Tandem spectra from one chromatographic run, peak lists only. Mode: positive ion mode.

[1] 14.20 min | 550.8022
strong (>30%): 294.222 296.240 477.339
medium (5-30%): 282.230 295.261 298.261 300.247 301.287 311.261 437.395 475.246 478.301 513.338 532.417 533.302 534.324
weak (<5%): 264.305 465.172 479.201

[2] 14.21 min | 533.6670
strong (>30%): 195.075 372.220 431.268
medium (5-30%): 195.993 251.041 255.087 328.281 339.292 361.201 371.181 373.213 374.235 415.240 416.180 421.382 429.248 432.273 473.223 475.307 489.155 515.285 516.240

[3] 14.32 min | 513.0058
strong (>30%): 511.210
medium (5-30%): 439.257 440.295 467.220 477.416
weak (<5%): 327.178 454.116

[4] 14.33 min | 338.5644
strong (>30%): 303.298 321.285
medium (5-30%): 109.132 149.112 163.138 177.112 191.135 195.173 212.177 219.208 223.089 247.143 254.241 268.197 282.236 304.272 319.232 322.254
weak (<5%): 123.012 137.098 153.156 323.251

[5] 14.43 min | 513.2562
strong (>30%): 422.519 511.211
medium (5-30%): 240.252 423.453 479.357
weak (<5%): 495.180

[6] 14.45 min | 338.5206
strong (>30%): 303.287 321.312
medium (5-30%): 111.134 121.153 125.119 135.086 137.091 149.131 163.112 165.059 177.162 190.952 198.049 207.203 212.143 226.221 233.239 247.189 254.191 304.282 322.221
weak (<5%): 179.094

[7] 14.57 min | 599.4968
strong (>30%): 296.122 297.141 301.132 371.202 432.278 537.300 539.328 555.212 556.121 561.258 579.513 580.248 581.391 595.256
medium (5-30%): 313.135 313.312 329.152 372.253 379.228 483.298 553.307 597.266

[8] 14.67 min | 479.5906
strong (>30%): 197.084
medium (5-30%): 155.135 195.037 198.052 198.204 216.022 256.084 278.187 279.116 310.897 311.167 338.241 357.241 364.210 369.179 377.085 421.439 433.303 435.342 461.110 462.218 463.460

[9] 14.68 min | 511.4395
strong (>30%): 255.090 256.236 407.301
medium (5-30%): 197.127 213.051 236.904 283.210 322.222 347.906 348.178 349.182 350.262 393.269 408.324 451.259 467.230 491.299 491.600 493.300 494.488
weak (<5%): 477.361 492.152

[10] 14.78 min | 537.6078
strong (>30%): 255.139
medium (5-30%): 197.070 213.105 256.098 491.412

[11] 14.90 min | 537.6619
strong (>30%): 255.110
medium (5-30%): 197.086 256.153
weak (<5%): 213.126

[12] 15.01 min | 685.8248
strong (>30%): 272.022 332.866 413.367 429.057 429.239 432.209 495.403 499.460 507.397 513.305 519.991 598.210 599.170 600.298 607.335 649.477 651.431 663.553 666.589
medium (5-30%): 370.992 375.178 683.366

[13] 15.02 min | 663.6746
strong (>30%): 551.303 552.272 607.312
medium (5-30%): 495.265 496.258 608.294
weak (<5%): 497.228

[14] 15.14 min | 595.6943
strong (>30%): 313.162
medium (5-30%): 255.148 271.083 314.151
weak (<5%): 256.152 272.132

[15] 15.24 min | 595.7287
strong (>30%): 313.160
medium (5-30%): 255.091 271.126 272.127 314.136
weak (<5%): 213.091

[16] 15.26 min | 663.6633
strong (>30%): 495.241 551.291 552.279 607.302 608.305
medium (5-30%): 405.153 406.181 489.298 490.371 491.350 496.219 496.388 497.319

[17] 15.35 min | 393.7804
strong (>30%): 268.139 269.116
medium (5-30%): 134.111 199.159 211.130 251.165 253.137 267.157 309.190 323.126 335.212
weak (<5%): 212.980 225.111 265.172 322.187

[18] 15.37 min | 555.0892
strong (>30%): 297.124 493.340
medium (5-30%): 237.122 313.122 435.328 494.365 495.409 511.180 536.454 538.233
weak (<5%): 296.279 298.120 327.147 371.132 436.289 517.271

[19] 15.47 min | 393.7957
strong (>30%): 268.141 269.115
medium (5-30%): 134.087 199.055 211.142 249.105 251.113 253.110 267.118 270.050 309.266 322.239 323.204 335.230 336.234 375.253
weak (<5%): 225.212 265.201

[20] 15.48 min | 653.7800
strong (>30%): 313.159 371.200
medium (5-30%): 271.082 314.174 329.151 330.154 372.219

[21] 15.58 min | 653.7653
strong (>30%): 313.180 371.200
medium (5-30%): 271.106 329.153 372.197
weak (<5%): 314.157

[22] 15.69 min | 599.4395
strong (>30%): 317.138 318.193 497.335 531.405 555.184 580.378
medium (5-30%): 319.111 329.134 349.049 449.094 459.415 465.272 498.334 511.243 532.537 537.296 554.507 556.154 579.391 580.597 581.395 597.382

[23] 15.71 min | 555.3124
strong (>30%): 222.026 297.027 298.302 313.131 314.153 327.187 338.219 342.267 371.181 423.114 473.069 489.209 495.334 511.153 511.309 517.321 519.364 536.364 537.208 538.529 539.338 553.239

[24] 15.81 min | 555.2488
strong (>30%): 313.132
medium (5-30%): 314.140 327.167 509.272 511.225 519.422 536.339 537.205 539.324
weak (<5%): 283.224 345.241 465.122 495.308

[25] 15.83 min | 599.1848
strong (>30%): 317.191 555.261 563.403 564.376 597.338
medium (5-30%): 281.116 315.151 318.195 339.366 371.164 415.355 423.056 429.267 467.257 497.315 499.215 512.341 531.348 531.555 553.425 579.411 580.470

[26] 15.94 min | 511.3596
strong (>30%): 256.237 283.125 327.141 343.074 344.065 465.129 467.114 493.259 495.299
medium (5-30%): 284.171 321.065 358.053 371.131 423.237 425.391 449.248 451.357 467.321 492.205 494.415 507.178 509.285

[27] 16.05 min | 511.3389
strong (>30%): 283.154 327.142 342.152 343.144 371.133 467.216 493.235 495.288
medium (5-30%): 235.110 256.114 290.284 303.043 345.076 416.485 442.216 445.235 449.114 455.186 465.197 465.376 492.374 509.499

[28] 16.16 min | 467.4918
strong (>30%): 239.163 259.190 355.110 421.117 421.333 449.256 450.366 451.306
medium (5-30%): 163.105 239.968 250.210 271.150 283.150 295.046 300.248 311.074 385.272 422.314 423.245 427.274 452.117 465.208

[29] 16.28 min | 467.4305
strong (>30%): 177.131 215.137 239.173 283.167 311.017 355.063 421.256 423.210 451.332
medium (5-30%): 149.119 171.043 203.232 259.102 379.104 380.193 409.346 448.135 448.439 449.176 450.370 450.979 458.897

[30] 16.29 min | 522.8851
strong (>30%): 270.312 298.338
medium (5-30%): 239.140 268.315 271.323 299.329
weak (<5%): 257.107 503.243

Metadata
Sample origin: Fungi
MS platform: amaZon X
Study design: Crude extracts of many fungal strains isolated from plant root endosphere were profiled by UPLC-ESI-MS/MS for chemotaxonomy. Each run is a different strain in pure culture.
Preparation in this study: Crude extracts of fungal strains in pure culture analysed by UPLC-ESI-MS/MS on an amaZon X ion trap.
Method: UPLC-ESI-MS/MS, amaZon X
Material: crude extract of pure fungal culture
Setting: root endosphere isolate
Study: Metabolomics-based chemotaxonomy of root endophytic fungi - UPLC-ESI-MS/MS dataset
